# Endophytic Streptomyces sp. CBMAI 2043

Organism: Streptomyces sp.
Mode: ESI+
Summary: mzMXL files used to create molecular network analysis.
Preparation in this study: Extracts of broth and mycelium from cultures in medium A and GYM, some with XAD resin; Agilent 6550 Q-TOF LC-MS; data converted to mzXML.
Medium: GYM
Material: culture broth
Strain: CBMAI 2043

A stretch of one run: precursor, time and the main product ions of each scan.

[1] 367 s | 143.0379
56.9637 16
60.9861 100
61.0062 4
70.0122 4
78.9974 5
84.9594 16
88.9922 9
97.0062 3
102.0133 35
120.0225 5
128.1067 5
131.9590 4

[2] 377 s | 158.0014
59.0069 22
60.9852 48
63.0010 30
84.9594 93
87.0685 29
97.9682 23
98.9848 35
102.0135 85
103.0071 26
116.9756 42
120.0236 65
121.0490 100
140.1060 23
147.0767 38

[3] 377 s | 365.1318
57.0337 12
110.0579 13
118.0884 12
127.0154 10
140.0681 100
144.0783 11
170.0538 8
181.0062 7
243.0965 20
266.8841 13
274.1042 8
281.0440 7
327.0765 11
365.1341 84

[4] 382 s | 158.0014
56.9415 6
56.9641 6
60.9870 8
70.0640 10
84.9596 13
86.0972 18
88.0737 5
97.9694 9
100.9910 7
101.0624 6
102.0129 100
103.0073 16
120.0273 12
121.0498 79

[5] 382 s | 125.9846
53.0398 14
58.0642 15
67.0168 22
70.0642 34
70.9982 23
76.0036 10
77.0005 23
80.9727 29
81.9373 22
84.9590 100
85.0070 68
88.0749 90
98.9815 13
122.9662 5

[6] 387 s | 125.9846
54.0316 26
58.0639 31
65.0392 24
74.0984 8
80.9733 20
84.9592 100
85.0515 24
86.0971 14
92.0501 19
93.0578 15
97.0896 8
100.0758 65
111.0412 5
120.9683 19

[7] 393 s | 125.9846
58.0642 25
60.9842 100
67.9362 23
70.0642 42
78.9987 29
85.0515 63
88.0755 12
94.0642 78
96.0692 94
98.9846 85
111.9682 10
111.9858 30
120.9716 28

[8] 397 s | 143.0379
54.9977 5
56.9642 24
60.9862 100
62.9294 6
62.9817 4
69.0697 4
70.0133 9
78.9964 14
84.9595 14
88.9927 8
102.0130 32
104.0096 4
113.0296 7
120.0237 5

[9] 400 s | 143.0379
56.9644 19
58.0642 3
60.9862 100
70.0135 4
72.0074 6
78.9963 8
84.9594 20
88.0227 12
88.9923 16
102.0136 42
103.0529 4
104.0096 3
113.0298 3

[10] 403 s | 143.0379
56.9656 7
60.9863 100
62.9284 5
70.0121 3
78.9971 25
79.0169 6
81.0543 3
84.9596 19
88.0226 4
88.9927 7
102.0133 69
104.0086 4
120.0226 5
121.9654 3

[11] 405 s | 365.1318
59.0493 3
72.0838 3
90.9756 10
111.8587 3
155.0462 12
171.0005 6
214.9176 3
243.0994 6
266.8834 12
267.8962 7
278.8450 4
295.8654 4
315.8855 4
365.1352 100

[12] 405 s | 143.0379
56.9639 9
60.9860 100
61.0064 4
78.9964 11
84.9594 10
88.0244 7
88.9922 10
102.0131 28
103.9568 3
122.0184 5

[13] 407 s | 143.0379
56.9639 27
60.9862 100
61.0067 11
62.9286 4
70.0125 4
78.9966 8
84.9595 14
88.9915 21
102.0131 42
120.0252 5
128.1077 4

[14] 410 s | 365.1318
59.0588 20
74.0959 8
84.9598 17
206.0810 16
220.9184 8
240.1765 8
243.0993 37
244.1066 11
256.9097 24
260.8808 10
301.9071 12
325.2492 10
351.1357 7
365.1341 100

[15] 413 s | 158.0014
56.0482 28
63.0037 14
72.0808 11
72.9872 10
84.9591 39
98.9847 28
100.9319 20
102.0140 100
103.0075 29
106.9919 15
120.0240 35
121.0513 64
130.0643 50
132.0821 57

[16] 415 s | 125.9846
55.0539 100
58.0642 13
68.0091 25
68.0475 31
80.0480 16
80.9732 49
84.9603 46
85.0485 55
86.0064 47
86.0972 60
88.0747 36
93.9570 31
100.0779 11
120.9661 42

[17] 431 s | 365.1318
74.0964 6
127.0149 7
185.1127 10
207.0255 7
236.8606 4
250.9774 5
262.0661 4
267.8975 4
272.9775 4
287.9462 7
302.8896 16
325.1873 8
328.9067 5
365.1360 100

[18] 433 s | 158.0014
58.0642 13
60.9851 26
72.0426 17
72.9373 33
80.9703 23
101.9472 10
101.9778 18
102.0134 100
106.0643 20
116.0614 12
118.0511 18
120.0231 26
121.0511 86
130.0816 25

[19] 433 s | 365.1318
74.0962 25
98.9846 9
179.1186 9
183.0789 17
200.1646 8
224.9015 11
226.8727 11
226.9427 7
243.0990 12
279.8619 8
302.8148 15
337.0518 7
348.0788 7
365.1352 100

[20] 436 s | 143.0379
56.9642 39
57.0624 3
58.0643 3
60.9860 100
62.9284 8
62.9897 4
70.0127 19
78.9977 25
79.0171 15
84.9599 28
88.9890 6
102.0130 43
120.0236 7
131.9591 5

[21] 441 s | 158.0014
72.9874 52
84.9592 91
97.0792 40
102.0126 100
103.0042 23
114.0511 27
115.0513 52
116.9758 32
120.0232 85
121.0521 85
126.1270 38
133.1012 44
138.0375 45
146.0725 25

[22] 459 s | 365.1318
74.0961 15
83.0842 12
140.0691 11
164.9840 32
182.9975 11
183.0816 12
191.0857 11
214.9227 12
222.8596 17
236.8551 13
243.0996 24
271.0965 38
279.9835 28
365.1351 100

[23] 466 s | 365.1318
74.0961 24
127.0147 18
140.0678 49
163.0759 11
164.9841 16
174.0848 16
203.0508 15
216.1254 18
234.0971 19
245.8766 11
281.0372 17
299.0731 17
350.1789 21
365.1338 100

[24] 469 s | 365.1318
69.0690 15
74.0961 8
118.0855 13
128.1188 7
166.0882 16
212.1396 9
236.0486 15
243.0997 11
244.0221 8
266.8802 9
301.0564 8
303.9240 19
350.1523 7
365.1357 100

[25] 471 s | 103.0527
51.0222 15
58.0657 12
61.0815 4
63.0216 14
70.0644 6
74.0151 9
77.0382 100
78.0422 15
79.0535 17
89.0375 6
103.0532 11

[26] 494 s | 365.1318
127.0160 21
128.1042 7
150.0769 22
155.0462 8
203.1098 5
205.0674 13
234.1362 21
266.8810 11
282.1336 5
306.0659 12
306.9130 9
324.3273 6
338.1310 20
365.1356 100

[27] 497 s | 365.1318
70.0642 5
74.0961 4
105.0313 5
127.0147 4
150.0808 4
155.0463 11
170.1160 8
192.0128 6
206.0766 4
223.1067 4
234.1328 13
236.0014 3
304.0407 5
365.1356 100

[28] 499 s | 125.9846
55.0157 33
58.0643 68
60.0546 26
65.0365 33
67.0168 31
77.9965 32
80.9732 42
81.9997 63
84.9595 100
86.0954 57
90.9228 29
92.0480 55
94.9617 42
111.9695 23

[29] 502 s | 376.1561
85.0275 6
178.0874 5
196.0978 14
214.1080 100
215.1125 11

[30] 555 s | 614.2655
155.0018 3
198.0208 3
211.0529 3
225.1150 3
254.1087 3
296.0678 4
315.0614 3
316.0582 4
367.1512 2
397.1289 4
414.1566 3
496.1606 11
597.2598 3
614.2728 100

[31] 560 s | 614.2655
115.9703 3
126.0931 2
195.0288 3
270.0645 2
271.0682 2
414.1562 6
415.1557 2
449.8342 2
463.1648 2
496.1617 9
497.1639 2
579.2313 2
597.2614 4
614.2720 100

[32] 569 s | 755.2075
687.2285 100
688.2308 66
689.2348 65
690.2384 24
691.2326 31
709.2081 5
710.2099 4
711.2215 12
712.2228 5
713.2271 4
755.2137 44

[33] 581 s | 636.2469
89.0603 3
231.0191 1
235.0541 2
252.9858 2
291.0396 2
319.0345 2
322.0553 3
336.8844 1
360.0621 1
399.9994 1
520.1578 2
536.1541 3
551.0830 1
636.2534 100

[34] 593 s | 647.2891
632.3003 1
647.2959 100

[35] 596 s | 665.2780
620.2658 1
665.2841 100

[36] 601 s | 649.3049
381.0982 1
442.9907 1
455.0924 2
470.8061 1
471.0011 1
476.0130 1
482.2515 1
489.1830 1
552.2531 1
631.2925 1
632.2311 1
634.2492 1
635.2416 1
649.3105 100

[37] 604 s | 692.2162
243.1363 1
297.0199 1
333.0277 1
377.0196 1
478.1172 1
505.1183 1
516.7470 1
688.7349 1
692.2225 100

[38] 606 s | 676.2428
118.0870 1
178.9423 1
233.9811 1
275.0310 1
277.0237 1
446.1471 1
499.1609 1
561.3630 1
562.3671 1
631.2927 1
676.2487 100

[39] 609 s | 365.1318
59.0589 15
83.0802 14
84.0797 9
93.0312 11
130.0869 16
134.0718 11
140.0691 11
177.1024 20
239.0260 9
250.1236 8
279.1538 12
284.9621 12
337.2080 8
365.1357 100

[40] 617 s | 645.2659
179.9889 1
184.9994 2
319.0200 1
394.7270 1
412.1318 1
423.9356 2
445.1609 1
469.2471 1
473.0958 1
475.9043 1
500.7354 1
639.4034 1
643.2594 1
645.2706 100

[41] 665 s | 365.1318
95.0109 21
155.0462 15
158.9960 28
168.0889 16
203.1301 18
225.1714 37
241.0614 42
244.1049 14
246.9411 15
253.0789 15
259.0503 27
263.0684 15
285.0536 15
365.1346 100

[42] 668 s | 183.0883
56.9411 5
70.0648 4
83.0492 5
84.9595 25
97.9696 7
98.9841 92
100.9889 3
113.9666 3
115.0554 4
127.0163 7
168.0671 10
183.0921 100

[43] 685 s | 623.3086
353.1220 2
379.1994 2
394.1587 1
421.1781 1
423.1906 5
425.2029 1
437.2403 1
441.1998 1
455.0659 1
522.2733 1
550.2564 2
605.2936 1
606.2804 1
623.3145 100

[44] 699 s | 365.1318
74.0969 22
124.9931 15
127.0148 25
144.0787 14
170.0347 10
175.0380 26
230.1477 14
236.8551 11
241.1580 15
243.0993 23
247.1451 16
282.0692 9
336.2282 20
365.1353 100

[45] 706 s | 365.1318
101.0242 39
141.1471 20
190.0745 29
192.8545 53
197.8922 30
224.1618 30
230.0377 24
232.0819 35
243.0947 58
266.0778 58
279.0934 32
347.1663 35
348.1757 30
365.1349 100

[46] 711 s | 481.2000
193.0643 2
195.0817 4
221.0602 2
237.0748 3
239.0704 20
240.0747 5
257.0796 5
258.0838 3
281.0778 6
287.1023 3
327.8730 2
375.9735 3
421.1753 4
481.2066 100

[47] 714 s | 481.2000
100.1125 6
155.0485 6
168.0695 5
201.1236 5
239.0698 15
257.0815 7
277.0882 9
283.0981 15
364.1311 4
390.1260 4
418.2250 4
447.2791 5
467.1442 5
481.2072 100

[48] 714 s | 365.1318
74.0961 9
98.9823 16
117.0504 13
134.0318 11
145.0301 12
165.1042 12
181.1082 10
185.1266 8
211.0183 12
224.1410 10
259.0195 8
266.1724 8
310.1553 9
365.1354 100

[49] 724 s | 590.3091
100.0399 1
100.0751 1
148.0761 1
192.0636 1
261.1211 1
287.1373 1
306.1442 1
308.1943 3
389.2172 1
390.2172 1
410.2121 2
483.2255 1
563.2725 1
590.3153 100

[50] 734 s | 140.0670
56.9643 61
60.9867 37
61.0070 42
70.0120 21
78.9969 7
79.0185 13
80.9735 34
88.0227 9
88.9939 10
96.0764 10
98.9840 100
100.1116 7
102.0136 17
140.0694 6

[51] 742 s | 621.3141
91.0548 7
185.1282 22
201.1240 8
204.1409 8
267.1324 8
285.1441 10
303.1703 100
303.2426 7
304.1746 13
319.2356 17
385.2492 9
503.2885 9
606.3098 9
621.3217 72

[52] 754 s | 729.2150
121.0686 2
391.1577 1
471.3058 2
478.0724 1
535.2941 4
536.3008 2
553.3083 5
554.3094 1
571.3202 4
596.1436 2
600.1002 2
697.2091 1
714.2101 4
729.2236 100

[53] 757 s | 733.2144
260.1391 4
292.1318 3
318.9092 4
389.2343 3
390.2544 3
425.2319 5
501.2789 7
505.8080 3
565.7614 3
613.9245 4
688.1666 5
701.6590 3
717.2138 9
733.2222 100

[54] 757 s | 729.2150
277.1276 11
385.1180 5
444.7469 4
474.9483 4
535.2850 6
552.2358 4
572.7635 6
619.7948 4
656.2023 10
691.5278 4
702.2183 5
713.2150 8
714.2084 4
729.2222 100

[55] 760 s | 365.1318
102.0889 5
111.0450 5
129.9786 10
140.0668 8
145.0840 7
155.0464 18
189.0751 12
189.1284 13
202.8933 6
219.1155 8
221.1654 21
324.1542 5
348.1954 6
365.1363 100

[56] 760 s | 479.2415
86.1037 3
151.0992 6
198.1308 2
225.1050 2
232.9264 3
252.1397 6
354.1158 4
371.1632 3
378.8866 3
395.0854 3
396.0408 2
405.2080 2
441.2976 7
479.2475 100

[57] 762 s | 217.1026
67.0535 25
78.9956 57
95.0835 32
96.9620 33
98.1042 31
114.9730 34
122.0588 29
130.0050 39
138.9546 25
149.1005 28
173.1184 32
202.0866 30
203.0706 24
217.1043 100

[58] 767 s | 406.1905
87.0433 3
111.0449 3
124.0857 5
177.0771 5
232.0767 6
238.9407 2
251.1141 5
307.1123 2
312.8718 3
365.1360 11
366.1397 4
367.2127 6
391.1920 3
406.1941 100

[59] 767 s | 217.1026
57.0677 51
69.0322 22
95.9633 41
96.9598 100
97.9610 24
124.9670 46
134.0560 22
137.9865 38
175.0613 26
176.0702 54
188.0815 22
190.0837 33
203.0688 40
205.1205 48

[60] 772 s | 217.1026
57.0687 24
69.0712 12
89.0416 100
101.0590 9
135.0931 13
137.0704 9
137.9865 13
138.9628 14
148.0979 9
161.0604 15
175.1035 13
200.0720 7
203.0712 15
217.1047 69
